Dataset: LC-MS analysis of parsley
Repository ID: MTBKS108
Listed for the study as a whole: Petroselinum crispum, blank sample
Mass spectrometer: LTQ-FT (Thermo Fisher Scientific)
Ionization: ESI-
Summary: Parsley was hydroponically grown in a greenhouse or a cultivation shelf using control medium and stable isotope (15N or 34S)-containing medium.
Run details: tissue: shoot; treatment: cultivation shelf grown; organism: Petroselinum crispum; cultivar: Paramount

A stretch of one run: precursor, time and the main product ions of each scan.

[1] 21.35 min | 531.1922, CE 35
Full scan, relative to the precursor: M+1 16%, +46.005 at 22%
191.1161=100 264.8281=9 265.8992=4 309.1873=9 335.2167=3 369.2657=10 397.1583=3 426.7066=10 439.2281=55 443.1327=8 469.1062=10 471.3065=5 479.3757=6 485.2914=4 487.2422=6 501.2088=4 513.5197=7

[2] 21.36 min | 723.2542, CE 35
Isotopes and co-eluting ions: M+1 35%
383.2834=57 515.4103=14 538.2996=2 591.3160=15 703.3093=100 703.9640=3

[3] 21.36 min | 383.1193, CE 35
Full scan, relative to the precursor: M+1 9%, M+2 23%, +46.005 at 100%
112.9848=35 114.8848=5 132.9845=6 143.0266=5 157.1053=9 158.9795=6 160.9003=9 168.9504=6 174.9240=52 181.2351=8 207.0658=50 247.0214=10 251.0985=29 275.3392=5 277.0587=11 293.1116=6 321.1567=25 323.0711=77 333.1666=7 337.0120=12 339.1462=6 365.2785=100

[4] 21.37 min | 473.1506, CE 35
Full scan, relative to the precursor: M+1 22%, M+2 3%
221.2158=5 278.3309=10 304.1808=11 329.1762=7 330.9720=6 342.2400=14 343.0578=5 347.1734=37 353.2140=29 384.3095=100 410.3273=15 413.6909=22 428.1716=11 430.1906=13 442.4943=8 453.0482=16 453.9106=12 455.3376=32 456.0966=44 459.1540=5

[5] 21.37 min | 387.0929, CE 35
153.0217=10 197.0176=4 224.9496=13 267.0400=4 339.2750=5 341.0914=100

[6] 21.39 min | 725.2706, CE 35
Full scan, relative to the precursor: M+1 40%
383.1188=100 385.1126=59 386.9633=6 443.0276=8 468.3727=5 475.0601=5 480.4165=10 519.2461=8 565.4103=9 574.3052=11 593.1887=3 636.1404=2 664.0181=7 704.2892=10 705.4103=57 707.5652=7

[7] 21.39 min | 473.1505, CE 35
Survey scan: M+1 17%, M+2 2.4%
271.0862=12 280.0984=12 305.3104=8 330.9724=17 338.8202=19 341.2327=61 343.1320=19 353.0660=29 354.4300=7 383.3546=28 384.3215=17 388.2230=8 390.0315=8 420.7607=58 428.4148=83 429.1296=16 441.2205=13 453.1016=18 454.9500=10 456.2165=100

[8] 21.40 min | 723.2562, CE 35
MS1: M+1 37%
365.3430=3 383.1912=20 515.1775=10 540.4568=4 591.7191=2 592.8967=2 651.9774=2 677.1153=9 703.2785=100 705.4791=4

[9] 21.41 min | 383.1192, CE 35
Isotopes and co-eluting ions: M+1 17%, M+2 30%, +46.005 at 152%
112.9764=40 115.0549=11 125.0795=11 157.1428=7 160.7960=24 174.9350=60 206.9737=100 245.1116=8 247.1062=6 251.2847=24 261.2751=7 275.2293=10 301.3545=8 303.0079=12 321.1620=15 323.1232=48 333.1581=10 337.1444=25 339.3113=9 341.3071=8 345.1276=10 365.3103=64

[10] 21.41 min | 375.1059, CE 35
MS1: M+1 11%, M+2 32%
215.0085=3 289.0747=2 339.1606=100 340.3161=6 341.2876=36

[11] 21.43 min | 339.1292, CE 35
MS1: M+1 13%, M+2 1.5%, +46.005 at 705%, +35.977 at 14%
161.0052=8 207.1457=100 233.0757=2 293.2394=3

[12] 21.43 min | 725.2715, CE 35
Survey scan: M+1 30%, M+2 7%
378.1687=9 382.3580=25 383.2843=100 385.0679=24 503.0955=3 513.3665=13 573.4631=10 591.4426=2 621.7652=8 687.1039=6 704.2646=17 705.3472=39

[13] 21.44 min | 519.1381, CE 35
263.1150=21 283.9283=83 375.1804=29 381.4078=45 387.2794=11 400.9948=17 405.9665=38 422.0989=45 437.3719=59 447.3138=100 455.1476=42 472.6613=64 499.2360=69

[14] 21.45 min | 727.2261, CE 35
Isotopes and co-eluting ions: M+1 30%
225.0244=4 387.1094=100 388.1373=54 542.7927=4 596.2578=13

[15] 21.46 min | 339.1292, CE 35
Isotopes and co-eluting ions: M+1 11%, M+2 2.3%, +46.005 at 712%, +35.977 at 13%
101.0312=2 161.0546=8 207.0896=100

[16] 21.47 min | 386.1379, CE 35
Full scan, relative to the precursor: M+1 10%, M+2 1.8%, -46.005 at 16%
339.2470=9 340.2771=100

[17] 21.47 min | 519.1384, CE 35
178.9669=51 294.8295=51 311.2138=12 345.9791=26 363.2183=16 375.2479=74 383.1469=54 387.2858=63 389.1492=31 402.8721=34 423.0009=9 449.2449=11 473.1167=100 475.0099=25 500.4783=17

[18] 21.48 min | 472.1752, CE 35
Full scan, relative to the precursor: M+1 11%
282.2886=8 296.2031=9 298.1825=15 302.0993=56 385.9608=16 388.1138=100 400.1774=20 416.4573=9 426.2533=10 427.5034=13 453.2570=8 454.2982=29

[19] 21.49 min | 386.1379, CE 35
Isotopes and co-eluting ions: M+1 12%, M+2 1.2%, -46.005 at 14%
339.3959=20 340.1987=100

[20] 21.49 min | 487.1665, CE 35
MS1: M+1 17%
144.1425=12 146.8901=65 167.2159=8 175.1914=20 289.1619=5 307.1250=13 339.2386=100 341.2587=79 342.2003=39 370.3860=6 371.9783=5 379.3799=4 382.4060=18 383.1993=17 392.1328=31 394.9604=4 399.1483=5 425.3733=12 440.8183=14 467.1756=10 469.0346=67 470.1683=10

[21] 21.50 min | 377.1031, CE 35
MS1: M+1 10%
339.1595=100 340.3290=6 341.1344=31

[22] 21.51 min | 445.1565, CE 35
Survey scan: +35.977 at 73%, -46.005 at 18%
245.2599=2 380.8274=3 399.2114=100

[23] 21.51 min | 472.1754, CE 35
267.8712=82 358.0965=20 385.1825=100 386.4145=15 388.2263=67 401.1402=76 427.1373=20 429.3036=26 443.1202=14 454.3983=17

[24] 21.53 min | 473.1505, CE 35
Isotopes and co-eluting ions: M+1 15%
132.9319=84 191.1111=17 229.1529=13 281.1696=27 306.2043=7 339.1660=12 341.1298=59 344.0843=11 364.2014=7 369.2852=13 383.0478=69 387.2188=13 389.0518=39 413.1592=14 416.2646=9 425.9464=82 427.1009=100 437.1827=12 453.1769=63 454.3412=55 455.1386=76 456.2184=16

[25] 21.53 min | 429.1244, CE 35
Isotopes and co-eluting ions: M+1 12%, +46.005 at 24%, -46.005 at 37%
279.1567=3 297.0727=6 339.2739=100 340.2329=4 341.2598=12 383.2256=78

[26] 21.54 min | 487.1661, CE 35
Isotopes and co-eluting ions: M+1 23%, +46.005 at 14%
147.1007=59 173.8468=11 174.9487=5 204.1106=6 270.2646=14 282.8219=7 305.3015=5 316.8612=11 334.0349=11 339.1914=45 341.0702=48 342.3166=27 392.0652=10 395.0571=11 399.0947=65 433.3296=4 441.2703=18 442.9640=20 451.3258=6 452.3445=8 467.4086=25 469.0641=100

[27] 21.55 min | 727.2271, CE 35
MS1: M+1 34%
225.0183=6 387.1635=100 388.1649=49 595.8342=3

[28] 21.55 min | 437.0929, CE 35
247.2445=6 265.9355=8 301.3119=6 305.1230=5 316.1810=6 317.9676=7 339.0515=14 345.0118=9 347.0776=12 349.1170=16 352.1725=9 360.7079=6 386.3699=19 390.2681=14 391.1670=100 392.2231=14 393.3028=10 399.2597=50 400.0175=9 401.4355=5 409.2460=8 419.2387=28

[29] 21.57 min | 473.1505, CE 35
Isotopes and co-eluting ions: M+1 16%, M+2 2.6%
133.1062=55 268.2902=6 270.0541=7 275.2808=6 276.3345=11 282.8241=7 311.3226=8 339.3321=36 350.1588=12 358.1043=9 381.2474=5 383.2318=19 384.8979=6 387.0301=36 389.0617=11 405.3720=6 425.8778=13 427.0508=55 437.0540=11 443.1568=22 453.2129=100 455.1265=95

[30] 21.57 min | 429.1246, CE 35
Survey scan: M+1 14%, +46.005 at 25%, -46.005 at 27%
297.0624=4 339.1771=100 341.2093=10 383.1456=71

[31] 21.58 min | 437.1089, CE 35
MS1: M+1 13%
269.9977=10 277.1861=5 305.2869=6 306.2710=5 308.1362=4 313.2795=3 325.1490=4 332.8938=10 334.0064=9 338.9893=5 345.1635=8 349.2137=21 353.0505=14 361.1755=13 363.2287=12 376.1852=10 390.1004=21 391.1629=100 394.1011=13 399.4436=32 401.0195=10 419.2454=7

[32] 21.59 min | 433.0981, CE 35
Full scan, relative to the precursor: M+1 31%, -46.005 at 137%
265.1566=9 341.1099=49 345.0981=91 349.0738=57 353.1682=43 371.3136=19 373.1653=36 387.1764=40 389.1909=76 415.2257=100

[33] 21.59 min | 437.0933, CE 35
273.3398=17 275.1219=23 297.2377=12 305.2544=10 312.2526=12 317.3691=34 319.3689=8 333.0998=20 339.1508=10 345.0669=11 353.2335=33 361.0606=13 363.4349=10 377.2811=13 391.2138=100 392.3273=9 393.2739=24 399.2711=46 400.3691=9 401.0425=19 408.6750=25 419.1835=33

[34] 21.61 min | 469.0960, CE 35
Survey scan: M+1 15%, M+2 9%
339.2175=32 341.2863=6 384.9596=97 395.0008=3 422.9613=100 423.9596=3 425.2573=3

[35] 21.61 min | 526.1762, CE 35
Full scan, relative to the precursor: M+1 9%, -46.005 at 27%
261.8574=3 348.3394=3 394.1156=76 396.1791=5 435.2205=5 450.1843=2 480.3332=6 482.1463=100

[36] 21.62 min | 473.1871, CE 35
132.9367=30 265.0079=5 270.0805=3 298.2642=4 324.3640=6 339.3244=7 341.1796=10 344.0672=7 358.3929=8 369.4353=4 381.4623=9 387.0715=16 389.2913=18 395.1199=6 415.3035=5 427.1433=91 437.1710=5 438.0416=5 454.5423=5 455.2608=100

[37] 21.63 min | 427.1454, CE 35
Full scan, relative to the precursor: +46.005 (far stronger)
329.2695=9 339.2393=100 340.2784=4 342.1195=4 381.2703=36 383.1563=6 409.2392=32

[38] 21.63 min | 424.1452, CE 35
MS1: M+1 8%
339.2044=100 382.1486=2

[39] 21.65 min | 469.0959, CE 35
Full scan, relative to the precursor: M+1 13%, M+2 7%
336.8699=2 339.2741=34 385.0069=93 422.9225=100 425.2151=6

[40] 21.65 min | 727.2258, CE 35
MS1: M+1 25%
224.9529=3 267.0276=2 387.0960=100

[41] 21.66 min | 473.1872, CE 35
133.0417=38 227.2567=10 265.1073=5 308.9275=7 339.1440=9 341.0176=16 343.3900=10 366.1126=7 369.2923=6 374.4113=4 383.3356=24 387.1044=4 389.0478=35 395.1938=40 396.2458=8 413.0703=5 427.1255=68 427.7771=10 429.4511=8 453.4220=45 455.2065=100

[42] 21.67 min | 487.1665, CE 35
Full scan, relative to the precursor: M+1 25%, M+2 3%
146.0181=8 147.1857=33 225.0282=6 251.2747=6 309.3177=6 332.2589=7 333.9003=14 339.2433=27 340.1539=27 341.0422=39 349.8202=21 387.0839=11 398.2754=7 403.2606=14 410.1809=8 442.2000=48 458.0615=14 470.3138=100

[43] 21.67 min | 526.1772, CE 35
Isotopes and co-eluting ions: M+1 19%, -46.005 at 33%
186.0500=2 280.0859=2 323.2742=3 388.3480=3 394.1236=77 450.1699=8 466.0850=2 468.3725=2 482.0877=100 508.2423=4

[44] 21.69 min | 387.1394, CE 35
152.9896=7 197.0205=2 225.0952=9 267.0864=4 339.3168=10 340.2941=39 341.1965=100

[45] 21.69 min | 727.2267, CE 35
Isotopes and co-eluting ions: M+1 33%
225.1074=2 387.2037=100

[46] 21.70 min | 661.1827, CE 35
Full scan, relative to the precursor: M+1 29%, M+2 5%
381.2220=2 411.1429=4 435.0355=3 453.1539=5 471.2893=73 495.1646=5 513.2977=24 567.2623=17 569.3001=4 585.2748=47 601.3748=6 611.2977=5 619.4009=7 629.3414=100 643.2977=29

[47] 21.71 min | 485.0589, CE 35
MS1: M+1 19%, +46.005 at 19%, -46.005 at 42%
144.0024=61 145.1443=10 232.9592=9 263.1747=9 309.0946=7 339.3684=85 340.3587=9 341.2584=9 377.4400=7 382.9644=7 387.0141=10 390.8574=3 392.0135=4 392.7117=11 396.9468=7 423.0435=3 428.1361=4 429.5287=6 439.2290=51 464.1294=6 467.1050=100

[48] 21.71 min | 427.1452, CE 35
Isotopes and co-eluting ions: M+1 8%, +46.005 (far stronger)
201.2348=3 328.9515=10 339.2561=100 342.3117=7 343.1047=3 363.3248=2 381.1902=24 409.1986=45

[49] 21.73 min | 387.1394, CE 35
153.0580=4 225.0961=8 267.1030=3 339.2396=9 340.2477=19 341.1714=100

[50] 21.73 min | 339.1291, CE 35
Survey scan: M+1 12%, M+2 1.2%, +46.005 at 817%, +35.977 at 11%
161.0139=7 207.0918=100 208.0515=19

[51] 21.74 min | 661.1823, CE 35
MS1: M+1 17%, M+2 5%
317.1996=3 381.1713=2 403.0961=3 411.1772=4 429.3474=3 435.2258=4 453.1904=9 471.2354=76 495.1765=3 513.3121=22 553.1907=2 567.3212=14 569.3159=4 585.3123=43 601.3598=14 611.2782=3 619.2908=10 629.2370=100 643.3290=27

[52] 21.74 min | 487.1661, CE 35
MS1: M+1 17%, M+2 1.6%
145.9547=11 147.0131=93 147.8896=39 325.3003=15 339.1176=20 340.3442=19 356.1618=30 360.1367=37 361.9052=13 387.3301=37 392.1562=76 400.2943=13 402.9431=24 441.3141=31 444.0608=12 456.0126=18 469.3062=12 470.1638=100

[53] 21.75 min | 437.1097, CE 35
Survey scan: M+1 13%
233.0902=6 260.1130=4 274.1016=2 290.1821=5 305.1464=10 315.1260=7 338.2276=5 339.3666=8 348.1721=9 349.7296=3 360.4000=6 361.3780=20 365.2682=14 377.0723=4 389.1765=3 391.1725=100 392.2834=24 393.1551=5 399.4193=5 407.0887=4 408.6573=8 419.1775=3

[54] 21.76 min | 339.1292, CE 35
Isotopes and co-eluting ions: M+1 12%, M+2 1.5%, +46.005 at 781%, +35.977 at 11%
101.0273=3 161.0166=8 161.9633=3 207.0929=100 208.0681=38

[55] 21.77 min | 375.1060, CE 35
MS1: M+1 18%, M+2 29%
339.2574=100

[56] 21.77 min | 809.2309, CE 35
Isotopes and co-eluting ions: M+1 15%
462.2766=78 468.7692=68 525.9804=100 775.4965=71

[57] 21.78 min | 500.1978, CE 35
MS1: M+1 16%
160.0170=100 192.8843=18 306.2610=9 315.2696=16 324.9559=9 330.2746=19 344.1076=54 349.9873=7 366.0818=22 369.3398=18 374.1437=9 381.3844=11 384.3200=26 421.0889=10 438.3012=25 440.0243=17 454.0363=26

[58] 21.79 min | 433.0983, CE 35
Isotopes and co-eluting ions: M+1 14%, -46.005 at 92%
210.0054=31 225.1199=40 243.0489=73 298.1527=40 304.3533=51 311.1525=23 335.1729=10 337.0807=98 338.9456=32 345.1251=100 349.1179=24 364.9848=48 389.4587=43 402.2796=20 415.1923=41

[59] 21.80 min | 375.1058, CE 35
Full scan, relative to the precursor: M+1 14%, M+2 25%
339.2914=100

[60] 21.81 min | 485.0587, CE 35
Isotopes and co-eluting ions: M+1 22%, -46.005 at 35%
142.8931=4 144.0773=18 145.0103=9 202.8732=3 233.1014=3 237.1768=5 334.0110=3 339.2948=11 341.1552=15 363.0104=3 387.1601=12 392.0574=4 395.2419=12 396.1680=6 397.2630=12 401.3073=7 413.3747=9 439.2666=10 455.7223=2 458.3361=2 467.1623=100 469.1215=9

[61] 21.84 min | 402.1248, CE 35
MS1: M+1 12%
206.0592=6 247.2244=6 253.8904=7 266.1977=21 314.1059=4 327.9040=5 338.2591=11 356.1481=100 357.9453=7 359.2488=7 383.0707=8 384.2037=57

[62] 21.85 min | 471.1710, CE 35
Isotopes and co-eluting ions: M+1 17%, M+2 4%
153.1152=3 263.0077=5 341.1035=16 383.2426=4 385.0040=7 387.1257=73 424.9602=100 435.1270=2 453.3184=4 454.1270=2

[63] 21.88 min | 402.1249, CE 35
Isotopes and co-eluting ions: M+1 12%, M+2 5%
178.8238=8 194.1602=11 274.3296=15 302.1345=7 314.2548=12 327.0117=16 338.1722=11 356.1522=100 358.3730=4 367.2820=41 382.3459=5 383.3747=8 384.2614=45
